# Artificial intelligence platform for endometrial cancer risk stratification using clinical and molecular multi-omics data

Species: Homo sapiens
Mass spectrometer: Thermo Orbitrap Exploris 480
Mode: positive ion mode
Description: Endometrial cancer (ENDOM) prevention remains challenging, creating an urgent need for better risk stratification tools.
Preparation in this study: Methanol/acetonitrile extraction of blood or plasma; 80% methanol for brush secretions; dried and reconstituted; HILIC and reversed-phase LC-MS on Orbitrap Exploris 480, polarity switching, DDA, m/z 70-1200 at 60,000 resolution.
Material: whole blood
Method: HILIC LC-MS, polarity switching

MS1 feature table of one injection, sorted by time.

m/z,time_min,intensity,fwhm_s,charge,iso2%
471.976,7.50,5.4e5,11,-,-
433.004,7.50,5.4e5,9,-,-
595.033,7.50,4.9e5,5,-,-
712.971,7.50,4.8e5,5,-,-
638.999,7.50,4.6e5,3,-,-
654.963,7.50,4.6e5,4,-,-
236.998,7.51,5.8e6,5,1,-
258.980,7.51,2.5e6,5,-,-
280.962,7.51,1.7e6,5,-,-
362.965,7.51,1.1e6,5,-,-
643.000,7.51,9.8e5,5,-,-
280.092,7.51,9.5e5,9,-,-
590.975,7.51,8.7e5,7,-,-
418.981,7.51,6.7e5,7,-,-
309.093,7.51,4.6e5,4,-,-
110.071,7.52,3.6e6,11,-,-
170.092,7.52,1.5e6,26,-,-
496.340,7.52,1.1e6,3,-,-
533.079,7.52,9.6e5,5,-,-
154.969,7.52,9.0e5,5,-,-
365.203,7.52,8.9e5,6,-,-
480.927,7.52,7.5e5,11,-,-
284.973,7.52,7.1e5,11,-,-
323.020,7.52,5.7e5,14,-,-
140.068,7.52,5.6e5,9,-,-
544.880,7.52,5.0e5,15,-,-
292.960,7.53,3.5e6,14,-,-
316.921,7.53,3.5e6,16,-,-
102.055,7.53,2.6e6,11,-,-
250.949,7.53,2.5e6,18,-,-
221.051,7.53,2.3e6,28,-,-
340.882,7.53,2.1e6,16,-,-
398.924,7.53,1.6e6,11,-,-
279.057,7.53,1.4e6,20,-,-
446.846,7.53,9.8e5,15,-,-
438.916,7.53,9.5e5,16,-,-
348.070,7.53,7.8e5,13,-,-
504.888,7.53,7.2e5,15,-,-
332.895,7.53,5.2e5,18,-,-
137.046,7.53,5.1e5,7,-,-
356.856,7.53,4.9e5,21,-,-
226.988,7.54,3.5e6,17,-,-
274.911,7.54,3.1e6,17,-,-
234.918,7.54,2.8e6,22,-,-
144.985,7.54,1.6e6,19,-,-
422.885,7.54,1.5e6,15,-,-
178.059,7.54,1.2e6,11,-,-
332.952,7.54,1.2e6,16,-,-
374.963,7.54,8.0e5,11,-,-
462.877,7.54,7.4e5,17,-,-
486.839,7.54,7.0e5,13,-,-
520.919,7.54,6.1e5,10,-,-
78.956,7.54,5.3e5,21,-,-
105.996,7.54,5.2e5,13,-,-
592.803,7.54,5.2e5,13,-,-
658.775,7.54,4.9e5,14,-,-
144.927,7.55,3.2e6,22,-,-
356.913,7.55,2.0e6,17,-,-
380.874,7.55,1.2e6,15,-,-
389.973,7.55,1.0e6,18,-,-
301.038,7.55,9.2e5,17,-,-
528.849,7.55,6.0e5,15,-,-
552.811,7.55,5.9e5,11,-,-
494.968,7.56,9.7e5,13,1,-
500.985,7.57,8.0e5,17,-,-
522.967,7.57,5.7e5,13,-,-
538.931,7.57,5.0e5,13,-,-
243.033,7.58,1.6e6,29,-,-
472.985,7.58,8.3e5,11,-,-
516.949,7.58,6.5e5,10,-,-
544.949,7.58,5.9e5,10,-,-
773.394,7.60,8.4e5,9,1,-
518.322,7.60,7.7e5,4,-,-
158.092,7.61,5.3e5,11,-,-
268.915,7.62,3.5e6,28,-,-
374.879,7.62,7.3e5,25,-,-
202.886,7.62,6.0e5,36,-,-
266.897,7.63,1.2e6,24,-,-
308.908,7.63,1.0e6,29,-,-
414.872,7.63,6.7e5,21,-,-
283.026,7.63,5.2e5,21,-,-
398.840,7.63,4.6e5,23,-,-
290.884,7.64,4.8e5,22,-,-
226.905,7.65,2.1e6,27,-,-
332.869,7.65,9.8e5,28,-,-
204.923,7.65,8.7e5,27,-,-
548.765,7.65,7.2e5,7,2,-
779.841,7.65,4.6e5,4,2,-
537.774,7.68,5.8e5,7,-,-
173.078,7.70,5.4e5,47,-,-
456.882,7.71,5.2e5,20,-,-
124.937,7.71,4.8e5,36,-,-
350.918,7.72,2.0e6,21,-,-
246.933,7.72,1.2e6,23,-,-
328.853,7.72,6.2e5,30,-,-
163.045,7.72,6.1e5,34,-,-
344.059,7.72,5.1e5,5,-,-
496.340,7.74,6.2e5,5,-,-
142.948,7.75,5.2e6,31,-,-
388.874,7.76,6.4e5,29,-,-
180.904,7.78,1.3e6,35,-,-
71.060,7.82,1.7e6,19,-,-
284.889,7.83,1.8e6,30,-,-
262.907,7.83,1.4e6,25,-,-
306.871,7.83,1.2e6,30,-,-
426.830,7.83,5.0e5,26,-,-
71.060,7.85,2.0e6,3,-,-
382.866,7.85,5.4e5,18,-,-
217.105,7.87,5.5e5,50,-,-
129.066,7.90,3.7e6,74,-,-
404.848,7.90,5.4e5,25,-,-
304.300,7.96,8.0e5,3,-,-
351.188,7.98,4.7e5,8,-,-
136.062,8.03,1.5e6,81,-,-
351.212,8.03,6.4e5,9,1,-
71.060,8.04,2.3e6,11,-,-
295.150,8.07,2.2e6,8,-,-
204.123,8.10,1.2e6,3,-,-
317.132,8.12,4.9e5,8,-,-
369.224,8.13,2.5e6,9,1,-
353.026,8.20,3.8e6,3,1,-
375.007,8.20,2.0e6,3,1,-
396.989,8.20,1.0e6,3,-,-
369.000,8.20,5.3e5,3,-,-
160.901,8.20,4.7e5,6,-,-
162.112,8.21,5.7e6,7,1,-
104.107,8.21,2.8e6,6,-,-
204.123,8.21,1.7e6,6,-,-
114.066,8.21,1.5e6,70,-,-
132.077,8.21,1.5e6,7,-,-
291.155,8.24,1.1e6,7,-,-
331.147,8.24,7.8e5,7,-,-
613.159,8.24,7.2e5,5,1,-
309.166,8.25,1.5e6,7,1,-
71.060,8.27,2.2e6,42,-,-
304.300,8.29,5.2e5,5,-,-
127.098,8.31,8.6e5,74,-,-
157.170,8.39,6.5e5,34,-,-
304.162,8.41,5.4e5,7,-,-
310.235,8.43,5.3e5,78,-,-
184.073,8.44,5.5e6,29,1,-
206.055,8.46,8.7e5,24,-,-
102.055,8.51,3.9e6,137,-,-
128.953,8.53,2.0e6,8,-,-
131.081,8.53,1.0e6,92,-,-
119.081,8.55,1.9e6,93,1,-
689.211,8.57,5.4e5,5,1,-
188.176,8.72,1.1e6,132,-,-
172.108,8.75,1.5e6,11,-,-
128.071,8.76,1.1e6,84,-,-
225.207,8.76,4.8e5,156,-,-
158.129,8.77,7.2e5,12,-,-
70.065,8.77,6.7e5,48,-,-
71.060,8.78,1.7e6,5,1,-
375.223,8.78,6.5e5,5,-,-
471.976,8.79,7.4e5,19,-,-
204.153,8.81,4.8e6,11,-,-
204.147,8.81,7.9e5,11,-,-
287.244,8.82,1.6e6,122,-,-
196.118,8.82,1.3e6,23,-,-
712.993,8.82,6.8e5,11,-,-
324.001,8.84,3.5e6,18,1,-
389.973,8.84,3.3e6,18,1,-
344.014,8.84,1.4e6,17,-,-
756.957,8.84,6.7e5,13,1,-
509.932,8.84,6.5e5,23,-,-
242.642,8.84,4.9e5,6,-,-
367.991,8.86,3.5e6,17,1,-
500.081,8.86,9.0e5,9,1,-
478.099,8.86,6.6e5,9,-,-
734.975,8.86,6.4e5,15,-,-
691.012,8.86,6.0e5,13,1,-
383.965,8.86,5.7e5,19,-,-
315.067,8.87,4.2e6,3,-,-
331.044,8.87,3.8e6,3,-,-
205.155,8.87,2.9e6,11,1,-
132.077,8.87,2.4e6,3,-,-
187.071,8.87,2.4e6,3,-,-
204.123,8.87,1.8e6,4,-,-
130.050,8.87,1.8e6,3,-,-
258.110,8.87,1.5e6,3,-,-
71.060,8.87,1.4e6,2,-,-
258.030,8.87,1.4e6,15,-,-
147.076,8.87,1.1e6,3,-,-
72.081,8.87,9.9e5,88,-,-
84.044,8.87,9.9e5,51,-,-
85.076,8.87,8.1e5,135,-,-
353.026,8.87,7.9e5,4,-,-
300.024,8.87,6.8e5,17,-,-
177.061,8.87,6.6e5,9,-,-
128.951,8.87,4.7e5,17,-,-
97.076,8.88,8.8e5,24,-,-
71.069,8.88,5.6e5,9,-,-
71.060,8.90,1.3e6,8,-,-
496.339,8.90,8.9e5,4,-,-
405.947,8.91,7.2e5,21,-,-
531.289,8.91,5.6e5,11,2,-
311.269,8.93,7.4e5,5,-,-
530.788,8.95,8.4e5,11,-,-
613.360,8.95,6.1e5,7,2,-
